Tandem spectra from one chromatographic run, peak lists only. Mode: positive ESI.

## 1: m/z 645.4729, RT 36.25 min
149.0235:100 151.0152:6 157.1225:37 169.0262:9 175.1328:93 176.1361:7 177.1117:7 191.1796:5 233.1742:31 239.2349:6 245.2269:6 247.2415:7 256.2631:8 265.2515:7 282.2790:26 283.2849:5 299.0592:9 299.2568:11 302.2448:12 304.2604:14 313.2739:35 320.2560:9 327.2885:7 338.2344:8 363.2494:9 365.2263:6 365.2641:50 366.2301:12 366.2715:8 367.2806:10 389.2505:8 394.7662:6 456.2382:7 497.9679:7 505.3353:23 621.4178:7

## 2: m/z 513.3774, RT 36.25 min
157.1223:19 169.0264:5 171.1018:10 175.1330:58 176.1363:5 184.0733:8 185.0624:3 233.1747:18 256.2632:100 257.2671:29 309.2268:4 313.2729:3 352.1931:4 354.2090:13

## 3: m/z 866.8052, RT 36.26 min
87.0448:4 89.0604:4 117.0916:4 302.2455:13 303.2499:3 304.2609:100 305.2642:20

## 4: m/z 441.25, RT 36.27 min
157.0836:3 301.2521:4 335.1896:6 336.1946:4 352.1878:6 353.2039:5 354.2087:100 355.2117:23 382.2037:16 383.2069:5

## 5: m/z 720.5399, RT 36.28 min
157.1224:34 159.1381:10 175.1330:100 176.1367:9 227.2004:10 233.1747:48 264.0648:10 282.2792:9 291.2132:10 299.0618:13 301.2522:17 307.2618:8 313.2733:12 329.1777:12 333.1713:8 335.1902:35 353.2016:19 354.2087:32 362.1366:10 367.1812:12 382.2027:8 389.2507:22 437.1917:10 441.2954:10 447.2925:33 448.2963:8 505.3346:33 506.3398:8 563.3760:36 564.3799:9 621.4179:37 622.4229:11 672.3181:9 679.4594:37 680.4636:13 704.6068:14

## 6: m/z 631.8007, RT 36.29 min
149.0234:56 150.0264:4 175.1330:5 247.2419:5 265.2524:4 282.2790:12 283.2823:5 285.0091:4 302.2457:15 303.2476:4 304.2610:28 313.2733:6 353.2660:100 355.0699:4 356.0724:4 357.0672:4

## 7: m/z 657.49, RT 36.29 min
139.0213:15 149.0235:15 157.1225:23 175.1332:51 193.0683:21 195.0839:100 196.0874:16 200.9496:13 227.2006:24 233.1747:23 245.2263:24 263.2370:29 280.2632:21 302.2455:14 320.2556:14 357.1880:18 358.1957:72 359.1989:19 386.2278:15 389.1600:68 389.2455:12 390.1660:49 391.1649:13 406.1263:13 416.1447:15 429.2339:21 430.2170:73 431.2200:24 447.2931:15 462.1891:57 463.1935:20 505.3348:16 526.1833:19 563.3771:15 582.2462:37 621.4178:18

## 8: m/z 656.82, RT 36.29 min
139.0212:13 149.0234:21 157.1224:32 175.1330:73 193.0684:19 195.0839:100 200.9496:13 227.2005:27 233.1746:35 245.2263:28 263.2368:33 280.2633:26 302.2451:12 320.2556:32 357.1885:17 358.1958:73 359.1986:15 381.0287:13 386.2273:14 389.1600:70 390.1661:48 393.0862:16 416.1447:15 429.2330:24 430.2171:69 431.2199:21 447.2927:14 462.1891:59 463.1926:18 525.1800:44 526.1827:24 563.3773:14 581.2428:64 582.2461:45 583.2504:13 621.4183:13

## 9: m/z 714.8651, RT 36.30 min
157.1224:39 159.1380:7 175.1330:100 176.1364:9 212.0490:7 226.0650:10 227.2003:17 233.1747:45 234.1784:7 240.0803:12 254.0964:13 268.1118:7 283.2630:39 284.2657:10 291.2162:8 308.1435:12 309.2271:11 310.1590:45 311.1642:20 313.2737:57 314.2761:16 329.1767:50 330.1793:8 347.1887:19 354.2086:19 355.2106:11 389.2484:15 447.2936:27 505.3350:26 506.3381:7 563.3758:29 621.4187:28 622.4185:11 677.4466:7 679.4586:30 680.4619:11

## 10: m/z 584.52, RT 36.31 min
157.0864:3 227.2007:4 256.2634:25 283.2628:4 302.2451:16 303.2474:4 304.2608:100 305.2648:16

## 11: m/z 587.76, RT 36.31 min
149.0232:5 256.2632:47 257.2664:9 304.2608:100 305.2647:37 306.2675:6

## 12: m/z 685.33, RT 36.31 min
149.0234:20 157.1221:8 175.1330:21 195.0838:17 233.1742:4 245.0783:3 320.2560:8 353.2657:100 354.2697:29 355.2734:3 357.2032:22 403.2809:18 404.2863:4 416.1465:4 457.2645:19 458.2684:8

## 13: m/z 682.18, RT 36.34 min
149.0234:23 157.1225:5 175.1331:11 195.0836:8 313.2736:4 314.2767:4 353.2659:100 354.2698:14 389.1601:4 403.2824:14 416.1468:3 457.2648:14

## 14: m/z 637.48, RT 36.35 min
149.0235:6 171.1380:4 175.1328:5 227.2008:4 239.1069:6 245.0786:17 282.2795:3 304.2614:7 305.2638:5 320.2558:14 321.2595:3 337.0235:4 353.2660:18 354.2093:6 354.2696:15 355.2726:4 357.2034:100 358.2069:18 393.0857:6 469.1189:4 525.1796:13 526.1830:4 581.2429:10 582.2466:3

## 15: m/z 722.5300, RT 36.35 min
157.1224:41 159.1381:9 171.1380:42 173.1173:7 175.1330:100 176.1367:10 227.2006:55 233.1747:53 234.1785:8 264.0650:7 291.2146:13 299.0611:8 301.2523:16 309.2267:7 309.2788:20 313.1997:9 331.2106:9 335.1902:22 353.2002:11 354.2079:21 367.2680:8 389.2511:28 390.2528:7 441.2937:7 447.2929:39 448.2969:10 487.3241:7 505.3345:41 506.3390:12 563.3764:43 564.3793:13 621.4184:47 622.4218:18 679.4601:41 680.4636:18 704.6043:9

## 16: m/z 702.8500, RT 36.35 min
149.0236:3 157.1225:43 158.1254:3 159.1379:4 169.0261:5 175.1329:100 176.1359:11 195.0841:16 196.0867:3 202.0927:4 233.1742:42 251.1861:4 251.8097:3 264.0640:4 285.0102:3 313.2740:6 354.2084:5 368.1296:4 371.2274:4 372.1741:4 389.2516:14 416.1453:5 447.2947:16 457.2642:42 458.2686:15 505.3351:21 563.3776:22 621.4170:16 679.4559:25

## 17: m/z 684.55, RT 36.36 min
149.0234:30 157.1225:6 175.1331:18 195.0838:13 320.2551:6 353.2661:100 354.2686:31 403.2836:17 416.1452:7 457.2619:15 458.2678:4

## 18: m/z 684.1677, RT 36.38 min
149.0234:41 157.1223:9 175.1328:19 195.0839:13 233.1743:7 320.2563:4 353.2659:100 354.2697:23 389.1603:3 403.2816:23 404.2839:4 416.1471:3 457.2640:20 458.2684:6

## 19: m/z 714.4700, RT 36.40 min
149.0233:6 157.1224:42 159.1378:10 173.1174:6 175.1329:100 176.1363:11 227.2001:12 233.1748:45 234.1785:5 240.0801:5 251.1867:7 254.0959:6 283.2628:38 284.2662:10 291.2164:14 308.1418:8 309.2276:7 310.1591:28 311.1639:9 313.2736:36 314.2769:9 329.1769:35 330.1804:7 347.1875:17 354.2089:17 355.2138:13 367.2697:7 389.2510:14 425.3092:6 447.2931:20 505.3345:25 563.3757:18 593.4384:9 621.4193:19 679.4598:22 680.4661:5

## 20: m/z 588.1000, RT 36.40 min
149.0233:12 175.1330:4 256.2633:64 257.2666:10 304.2609:100 305.2643:45 306.2674:5 309.2058:11

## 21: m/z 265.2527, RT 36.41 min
55.0551:25 57.0707:26 67.0550:54 69.0707:69 71.0864:18 79.0549:12 81.0705:88 82.0739:8 83.0862:67 85.1018:12 93.0705:29 95.0861:100 96.0896:8 97.0653:11 97.1017:53 98.9846:12 99.0811:11 107.0859:23 109.1016:69 111.0809:11 111.1175:19 121.1015:43 123.1171:27 133.1012:10 135.1171:37 137.1324:12 147.1169:8 149.1326:22 151.1479:8 163.1483:12 164.9844:17 165.1631:8 207.0313:9 247.2414:16 263.2357:13 265.2530:16

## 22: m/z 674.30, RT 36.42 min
149.0238:8 175.1330:16 193.0686:8 195.0840:50 196.0870:6 200.9500:13 227.2006:11 233.1751:11 240.9989:12 257.0121:5 275.0193:7 302.1337:6 313.2732:7 331.0807:5 356.1806:6 357.1869:12 358.1956:51 359.1992:13 374.1543:11 381.0281:24 386.2274:8 388.1484:6 389.1604:33 390.1668:28 391.1688:7 401.1779:6 406.1263:16 416.1434:8 429.2374:6 430.2172:100 431.2202:29 432.2173:7 437.0906:14 462.1893:80 463.1922:23 464.1880:10

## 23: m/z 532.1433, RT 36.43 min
147.1169:3 148.0250:10 157.1224:31 159.1381:4 175.1330:100 176.1362:14 177.0886:13 193.1197:5 195.0844:4 225.0425:4 233.1748:37 239.0946:5 251.1623:9 252.1570:4 253.1143:4 253.1409:53 256.2631:20 260.1332:3 264.0649:4 278.2448:18 282.2786:12 291.2151:5 313.2728:11 320.2563:3 349.1732:3 352.1935:4 354.2101:11 367.2690:3 397.1128:8 447.2914:5 484.1974:5 505.3342:13 515.2424:11

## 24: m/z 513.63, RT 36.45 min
157.1222:6 171.1014:4 175.1329:15 233.1742:4 256.2632:100 257.2667:24 258.2697:4

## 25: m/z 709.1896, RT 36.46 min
157.1223:42 159.1379:9 173.1174:4 175.1328:100 176.1366:5 193.1434:3 233.1747:35 234.1780:4 291.2162:8 309.2276:4 335.1899:4 352.1911:9 353.2078:11 354.2086:37 367.2684:3 447.2944:5 505.3307:8 590.4333:3 591.4444:3 592.4402:32 621.4153:5 679.4612:10

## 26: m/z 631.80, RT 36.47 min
149.0234:100 175.1331:5 205.0859:4 223.0966:4 247.2420:7 265.2526:7 282.2790:18 283.2825:5 285.0096:4 302.2452:12 304.2609:3 313.2733:10 353.2658:16 355.0693:3 356.0702:3 357.0673:4

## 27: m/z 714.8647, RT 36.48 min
157.1225:42 159.1383:10 175.1330:100 176.1362:12 227.2010:12 233.1746:54 234.1777:4 251.1858:4 283.2623:32 284.2679:3 291.2157:10 310.1596:24 311.1649:14 313.2731:38 314.2758:11 329.1764:29 330.1790:5 331.2097:4 347.1889:10 354.2086:3 358.2142:3 367.2677:5 389.2509:26 447.2933:30 487.3240:3 505.3354:34 506.3373:3 561.3595:3 563.3762:38 564.3793:13 619.3983:3 621.4160:31 622.4225:3 661.4509:3 679.4608:31 680.4666:14

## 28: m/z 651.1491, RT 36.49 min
149.0233:6 151.0156:4 157.1222:10 169.0255:3 171.1380:80 172.1411:5 175.1331:17 199.1694:16 227.2005:100 228.2041:12 233.1739:8 283.2627:13 309.2787:20 310.2813:4 313.2733:4 318.2412:7 320.2559:73 321.2618:15 335.1908:7 353.2114:4 353.2652:4 354.2086:4 371.1738:5 371.2187:8 372.1746:5

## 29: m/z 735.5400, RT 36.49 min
157.1223:26 159.1381:5 175.1329:58 176.1363:6 184.0734:18 233.1744:25 264.0655:6 282.2789:7 291.2159:5 299.0619:12 307.2627:5 313.2030:9 313.2732:14 320.2559:8 331.2122:7 335.1900:19 352.1899:5 353.2017:7 353.2658:30 354.2089:18 354.2692:6 355.0695:6 357.2039:11 389.2513:9 403.2815:100 404.2852:35 405.2925:13 447.2928:15 455.3998:13 505.3346:15 563.3764:14 564.3815:5 621.4191:15 622.4228:5 679.4606:14 680.4592:5

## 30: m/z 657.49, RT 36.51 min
139.0213:14 149.0233:20 157.1223:25 175.1331:45 193.0683:20 195.0838:100 196.0871:13 200.9493:16 227.2007:21 233.1746:22 245.2263:21 263.2367:26 280.2628:17 302.1333:13 320.2560:19 321.2603:14 357.1885:17 358.1957:80 359.1985:19 381.0270:12 386.2256:13 389.1599:64 390.1662:50 391.1676:14 416.1438:15 429.2332:22 430.2169:64 431.2205:24 447.2933:13 462.1893:53 463.1918:16 505.3355:18 526.1813:18 563.3784:15 582.2450:28 621.4183:14

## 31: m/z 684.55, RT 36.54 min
149.0234:22 157.1222:5 175.1328:14 195.0836:8 233.1743:4 320.2554:6 353.2660:100 354.2697:27 403.2809:16 404.2873:4 457.2652:11

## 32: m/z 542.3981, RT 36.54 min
157.0856:4 157.1225:34 159.1376:6 169.0267:9 174.0717:5 175.1329:100 176.1362:5 177.1119:6 185.0630:5 199.1696:10 205.1222:5 227.2005:71 228.2041:20 233.1747:29 247.2418:6 251.1844:5 256.2628:61 257.2671:37 258.2696:27 259.2726:6 264.0650:13 282.2788:11 291.2167:6 304.0994:6 309.2255:5 310.1595:4 340.3203:18 352.1922:31 354.2082:6 362.1389:14 371.2379:5 389.2510:14 447.2925:18 452.1145:5 505.3344:17 506.3379:5

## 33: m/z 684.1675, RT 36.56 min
149.0236:15 157.1224:4 175.1330:11 195.0839:7 320.2539:6 353.2658:100 354.2692:25 403.2807:14 404.2842:5 457.2642:10

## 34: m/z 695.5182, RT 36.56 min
149.0236:8 157.1224:26 159.1379:8 171.1379:81 172.1412:8 175.1330:56 176.1363:6 199.1693:11 227.2004:100 228.2034:13 233.1743:34 283.2626:24 291.2165:7 299.0616:6 309.2784:35 310.2818:7 313.2020:8 331.2109:6 335.1898:17 353.2654:22 354.2084:17 365.2650:10 367.2823:17 389.2488:11 393.0852:8 413.2631:6 447.2920:14 505.3339:17 525.1792:24 563.3773:14 578.4201:8 581.2429:34 621.4206:16 637.3015:6 679.4593:18 680.4627:5

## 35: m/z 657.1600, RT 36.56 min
139.0213:13 149.0234:16 157.1223:19 175.1330:41 193.0683:19 195.0839:100 196.0874:15 200.9497:15 227.2002:30 233.1744:19 245.2261:24 263.2367:33 280.2632:27 302.1327:13 302.2456:12 320.2554:20 357.1862:16 358.1958:74 359.1985:16 381.0290:13 386.2263:14 389.1598:67 390.1660:51 391.1667:12 416.1450:15 429.2331:25 430.2171:69 431.2208:19 447.2924:13 462.1893:57 463.1912:19 505.3346:15 525.1802:15 526.1837:20 581.2437:20 582.2461:33

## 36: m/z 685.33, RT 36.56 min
149.0233:10 157.1223:4 175.1331:11 195.0834:8 320.2555:12 353.2659:100 354.2696:26 355.2726:6 357.2035:19 403.2807:16 404.2837:6 416.1479:3 457.2632:12 458.2650:3

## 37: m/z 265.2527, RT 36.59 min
55.0551:17 57.0708:24 67.0550:53 69.0707:57 71.0864:16 79.0548:8 81.0705:87 83.0862:53 85.0655:8 85.1017:11 93.0704:21 95.0861:100 96.0893:8 97.0652:14 97.1018:55 98.9847:10 107.0859:22 109.1016:68 111.0807:9 111.1172:20 121.1015:31 123.1172:29 133.1011:6 135.1169:37 137.1324:8 146.9740:7 147.1169:7 149.1324:21 151.1485:7 163.1485:10 164.9847:17 189.0201:6 207.0318:8 247.2415:13 263.2359:12 265.2513:15

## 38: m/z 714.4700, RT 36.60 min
157.1225:46 158.1256:5 159.1379:6 175.1330:100 176.1362:5 226.0653:4 227.2001:11 233.1748:46 234.1779:5 240.0804:6 251.1852:4 254.0967:6 283.2619:35 284.2666:5 291.2163:15 308.1416:12 309.2258:6 310.1586:32 311.1646:13 312.1699:4 313.2730:31 329.1767:35 330.1833:5 347.1865:6 354.2087:19 355.2106:14 367.2679:5 385.2035:4 389.2492:12 425.3140:4 447.2917:17 505.3319:17 563.3778:14 593.4408:14 621.4173:12 679.4608:15

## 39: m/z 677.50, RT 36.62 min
157.1224:4 171.1380:9 175.1329:9 195.0839:5 221.2262:3 227.2004:12 233.1745:5 239.2368:25 240.2401:3 257.2473:7 309.2785:4 313.2734:100 314.2766:16 358.1949:3 359.1989:4 362.3028:9 390.1652:3 411.1421:9 430.2167:5 431.2202:6 462.1884:3 463.1923:5 464.1885:3 484.1710:24 621.4182:3

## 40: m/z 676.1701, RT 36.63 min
157.1223:7 175.1330:15 195.0838:15 233.1748:7 239.2369:26 257.2473:6 313.2734:100 357.1872:4 358.1953:14 359.1987:5 381.0285:5 389.1601:9 390.1661:8 406.1280:4 430.2168:24 431.2206:10 432.2173:3 437.0909:3 462.1891:17 463.1927:8 464.1890:5 621.4194:3

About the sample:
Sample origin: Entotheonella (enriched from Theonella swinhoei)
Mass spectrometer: Q Exactive
Study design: Extracts of the marine sponge Theonella swinhoei (yellow chemotype) were compared with extracts of Entotheonella-enriched cell fractions obtained by differential centrifugation. The aim was to show which sponge natural products are associated with the Entotheonella symbiont.
Study: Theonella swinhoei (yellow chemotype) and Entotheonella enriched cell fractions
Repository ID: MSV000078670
